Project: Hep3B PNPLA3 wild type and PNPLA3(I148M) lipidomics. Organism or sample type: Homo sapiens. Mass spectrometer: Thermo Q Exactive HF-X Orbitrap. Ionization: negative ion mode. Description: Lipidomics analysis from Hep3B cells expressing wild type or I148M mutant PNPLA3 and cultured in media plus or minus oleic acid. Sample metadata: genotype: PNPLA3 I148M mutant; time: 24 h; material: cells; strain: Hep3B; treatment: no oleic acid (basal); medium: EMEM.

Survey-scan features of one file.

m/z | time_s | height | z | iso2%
1013.8766 | 1314 | 4.5e4 | - | -
578.8689 | 1315 | 8.2e4 | - | -
324.9682 | 1315 | 4.0e4 | - | -
280.8983 | 1316 | 4.5e4 | - | -
688.9572 | 1317 | 4.5e4 | - | -
286.0268 | 1318 | 1.2e5 | - | -
430.0691 | 1318 | 6.2e4 | - | -
367.9606 | 1318 | 5.7e4 | - | -
640.9115 | 1318 | 5.0e4 | - | -
274.9767 | 1318 | 2.1e5 | - | -
469.9129 | 1318 | 5.6e4 | - | -
364.8792 | 1318 | 4.2e4 | - | -
203.9286 | 1318 | 3.9e4 | - | -
528.9308 | 1318 | 3.8e4 | - | -
214.4642 | 1319 | 6.5e4 | - | -
407.1687 | 1319 | 5.8e4 | - | -
250.1087 | 1319 | 5.5e4 | - | -
386.9398 | 1319 | 4.4e4 | - | -
247.8197 | 1319 | 4.4e4 | - | -
231.9853 | 1319 | 4.3e4 | - | -
352.9878 | 1319 | 4.0e4 | - | -
249.0297 | 1320 | 9.6e4 | - | -
248.9406 | 1320 | 6.4e4 | - | -
546.9264 | 1320 | 4.7e4 | - | -
297.0591 | 1320 | 3.9e4 | - | -
831.6477 | 1320 | 3.6e4 | - | -
248.9450 | 1321 | 1.4e5 | - | -
248.8908 | 1321 | 9.2e4 | - | -
296.8926 | 1321 | 5.8e4 | - | -
504.9364 | 1322 | 2.8e5 | - | -
204.9699 | 1322 | 9.2e4 | - | -
385.9388 | 1325 | 1.9e5 | - | -
473.2827 | 1325 | 4.6e4 | - | -
410.9514 | 1326 | 6.6e4 | - | -
299.9797 | 1326 | 4.2e4 | - | -
273.9805 | 1326 | 6.1e4 | - | -
482.3359 | 1327 | 4.0e4 | - | -
844.5956 | 1328 | 5.3e4 | - | -
770.9605 | 1328 | 4.2e4 | - | -
793.6291 | 1330 | 2.0e5 | - | -
811.5825 | 1330 | 5.3e4 | - | -
244.9005 | 1331 | 1.3e5 | - | -
770.5743 | 1331 | 3.8e4 | - | -
860.5907 | 1332 | 9.7e4 | 1 | -
778.6374 | 1332 | 3.8e4 | - | -
553.5020 | 1333 | 4.3e4 | - | -
817.8382 | 1334 | 3.7e4 | - | -
248.9844 | 1334 | 4.0e4 | - | -
248.9318 | 1335 | 4.0e4 | - | -
625.5777 | 1335 | 3.8e4 | - | -
714.8441 | 1336 | 5.1e4 | - | -
326.1874 | 1336 | 4.0e4 | - | -
650.8679 | 1336 | 3.7e4 | - | -
481.3323 | 1338 | 1.0e5 | - | -
248.9723 | 1339 | 3.6e5 | - | -
794.6328 | 1339 | 1.0e5 | - | -
743.6313 | 1339 | 4.2e4 | - | -
248.9482 | 1342 | 1.1e5 | - | -
674.9344 | 1342 | 7.0e4 | - | -
536.8839 | 1343 | 1.7e5 | - | -
606.9473 | 1343 | 7.8e4 | - | -
296.8927 | 1343 | 6.9e4 | - | -
444.8910 | 1343 | 4.9e4 | - | -
569.4948 | 1343 | 4.5e4 | - | -
248.9724 | 1343 | 3.4e5 | - | -
510.8811 | 1343 | 1.1e5 | - | -
646.8564 | 1343 | 6.4e4 | - | -
401.9256 | 1343 | 6.0e4 | - | -
594.8430 | 1343 | 4.1e4 | - | -
596.9185 | 1343 | 4.1e4 | - | -
376.9036 | 1343 | 3.9e4 | - | -
537.9014 | 1343 | 3.8e4 | - | -
580.8668 | 1343 | 3.5e4 | - | -
572.9244 | 1344 | 7.1e4 | - | -
295.9511 | 1344 | 4.4e4 | - | -
740.8472 | 1344 | 4.0e4 | - | -
624.8683 | 1344 | 3.8e4 | - | -
696.6581 | 1352 | 4.1e4 | - | -
248.8890 | 1355 | 5.8e4 | - | -
581.5277 | 1360 | 1.4e5 | - | -
571.4762 | 1364 | 4.8e4 | - | -
773.8124 | 1364 | 3.8e4 | - | -
214.4682 | 1368 | 5.9e4 | - | -
621.4752 | 1368 | 4.5e4 | - | -
682.6192 | 1368 | 3.7e4 | - | -
398.3720 | 1372 | 5.0e4 | - | -
667.6252 | 1375 | 9.6e4 | - | -
214.4647 | 1375 | 6.5e4 | - | -
758.6501 | 1375 | 5.7e4 | - | -
486.4229 | 1378 | 4.5e4 | - | -
456.4137 | 1380 | 3.8e4 | - | -
715.6129 | 1384 | 9.6e4 | - | -
757.6463 | 1384 | 8.9e4 | - | -
636.6382 | 1384 | 3.9e4 | - | -
841.6277 | 1385 | 4.0e4 | - | -
569.4946 | 1385 | 3.6e4 | - | -
845.5975 | 1386 | 4.1e4 | - | -
581.1379 | 1386 | 3.5e4 | - | -
214.4681 | 1387 | 6.4e4 | - | -
248.8853 | 1387 | 4.3e4 | - | -
